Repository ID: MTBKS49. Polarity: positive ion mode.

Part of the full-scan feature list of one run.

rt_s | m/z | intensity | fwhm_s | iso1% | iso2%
952 | 639.287 | 6.3e2 | 6 | 40 | -
955 | 787.478 | 2.7e2 | 7 | 49 | -
955 | 813.520 | 1.9e3 | 6 | 49 | 16
955 | 284.294 | 4.5e2 | 7 | - | -
956 | 611.471 | 2.3e3 | 6 | 44 | 12
956 | 773.527 | 7.4e2 | 6 | 53 | 17
956 | 829.496 | 5.0e2 | 7 | 52 | 29
956 | 808.566 | 3.3e2 | 7 | 57 | 25
956 | 637.277 | 2.6e2 | 7 | 57 | -
956 | 756.548 | 3.3e2 | 6 | 49 | -
957 | 617.426 | 3.1e2 | 5 | 46 | -
958 | 623.287 | 6.1e3 | 7 | 45 | 13
958 | 645.275 | 3.3e2 | 6 | 40 | 12
959 | 622.283 | 1.0e3 | 10 | - | -
960 | 932.640 | 3.1e2 | 14 | 58 | 19
960 | 310.309 | 6.9e2 | 6 | 33 | -
960 | 591.503 | 2.5e2 | 13 | - | -
961 | 937.598 | 4.1e2 | 15 | 52 | 24
963 | 811.505 | 5.7e2 | 5 | 46 | -
963 | 609.456 | 4.2e2 | 5 | 39 | -
967 | 147.933 | 3.2e2 | 74 | - | -
971 | 101.070 | 5.1e2 | 61 | - | -
972 | 149.932 | 3.4e2 | 70 | - | -
973 | 695.386 | 4.1e2 | 4 | 52 | 20
975 | 629.284 | 3.7e2 | 8 | 41 | 11
977 | 607.865 | 1.0e4 | 5 | - | -
977 | 608.849 | 1.0e4 | 4 | - | -
977 | 610.558 | 9.0e3 | 5 | 95 | -
977 | 611.570 | 5.9e3 | 5 | - | -
977 | 609.872 | 5.5e3 | 5 | - | -
977 | 608.189 | 3.5e3 | 4 | - | -
977 | 612.269 | 3.0e3 | 5 | - | -
977 | 610.356 | 1.5e3 | 5 | - | -
977 | 612.061 | 1.1e3 | 4 | 5 | -
977 | 612.759 | 6.8e2 | 5 | 12 | -
978 | 609.556 | 8.3e3 | 6 | - | -
978 | 1213.585 | 8.0e3 | 6 | 75 | 33
978 | 606.284 | 6.1e3 | 7 | - | -
978 | 610.266 | 4.5e3 | 4 | 121 | -
978 | 673.294 | 9.1e2 | 7 | - | -
978 | 606.671 | 4.7e2 | 6 | - | -
979 | 607.022 | 9.4e2 | 5 | - | -
979 | 646.302 | 3.4e2 | 5 | 47 | -
979 | 648.328 | 3.1e2 | 6 | 44 | -
979 | 1257.579 | 2.7e2 | 7 | 84 | 45
979 | 665.317 | 2.6e2 | 7 | - | -
979 | 680.314 | 2.6e2 | 6 | 50 | -
979 | 609.288 | 1.1e4 | 5 | - | -
979 | 610.052 | 8.9e3 | 4 | - | -
979 | 638.286 | 6.0e2 | 8 | - | -
979 | 694.297 | 3.0e2 | 7 | 69 | -
979 | 712.305 | 2.5e2 | 6 | - | -
980 | 639.286 | 3.4e3 | 7 | 41 | -
980 | 651.287 | 3.0e3 | 8 | 38 | 14
980 | 655.283 | 2.0e3 | 8 | 43 | -
980 | 623.295 | 1.5e3 | 8 | 36 | 12
980 | 622.288 | 8.5e2 | 8 | - | -
980 | 671.280 | 5.3e2 | 9 | 55 | -
980 | 689.290 | 5.1e2 | 8 | 43 | 26
980 | 606.519 | 4.6e2 | 5 | - | -
980 | 667.291 | 4.2e2 | 8 | 46 | 26
980 | 674.300 | 3.6e2 | 7 | 40 | 14
980 | 701.290 | 2.7e2 | 8 | 46 | 39
980 | 621.282 | 7.4e2 | 9 | - | -
980 | 657.297 | 6.3e2 | 8 | 37 | -
980 | 637.278 | 4.0e2 | 9 | - | -
981 | 608.010 | 8.2e3 | 6 | - | -
982 | 605.281 | 7.6e2 | 9 | - | -
982 | 585.456 | 8.2e2 | 4 | 44 | 13
982 | 931.549 | 3.9e2 | 6 | 50 | -
983 | 926.593 | 4.8e2 | 4 | 58 | 21
984 | 788.618 | 2.4e2 | 6 | 50 | 19
986 | 744.589 | 2.5e2 | 6 | 47 | -
989 | 700.564 | 2.6e2 | 6 | 40 | -
991 | 579.265 | 4.0e2 | 4 | 39 | 12
995 | 345.247 | 2.9e2 | 8 | 26 | -
1000 | 391.281 | 1.6e3 | 5 | 32 | 8
1000 | 149.023 | 3.2e2 | 5 | - | -
1002 | 371.315 | 6.2e2 | 4 | 28 | -
1016 | 764.537 | 2.2e3 | 8 | 48 | 16
1017 | 769.495 | 4.6e2 | 7 | 45 | 15
1018 | 790.555 | 2.9e2 | 4 | 45 | -
1018 | 307.226 | 4.7e2 | 5 | 27 | -
1018 | 853.413 | 3.8e2 | 6 | 44 | 94
1018 | 792.568 | 3.7e2 | 4 | 44 | 16
1019 | 585.451 | 4.7e3 | 5 | 47 | 12
1019 | 335.258 | 5.6e2 | 6 | 25 | -
1019 | 567.444 | 4.7e2 | 5 | 45 | 12
1019 | 693.370 | 2.7e2 | 4 | 51 | -
1019 | 785.467 | 2.8e2 | 8 | - | -
1020 | 338.333 | 2.4e3 | 4 | - | -
1020 | 339.343 | 9.4e2 | 5 | - | -
1024 | 606.289 | 2.9e2 | 8 | - | -
1029 | 955.629 | 3.4e2 | 12 | 38 | 13
1029 | 101.069 | 6.3e2 | 76 | - | -
1030 | 557.606 | 4.0e2 | 3 | 46 | -
1030 | 575.618 | 2.8e2 | 3 | 53 | -
1031 | 954.626 | 6.3e2 | 11 | - | -
1032 | 613.487 | 7.0e2 | 12 | 44 | -
1035 | 149.932 | 3.4e2 | 48 | - | -
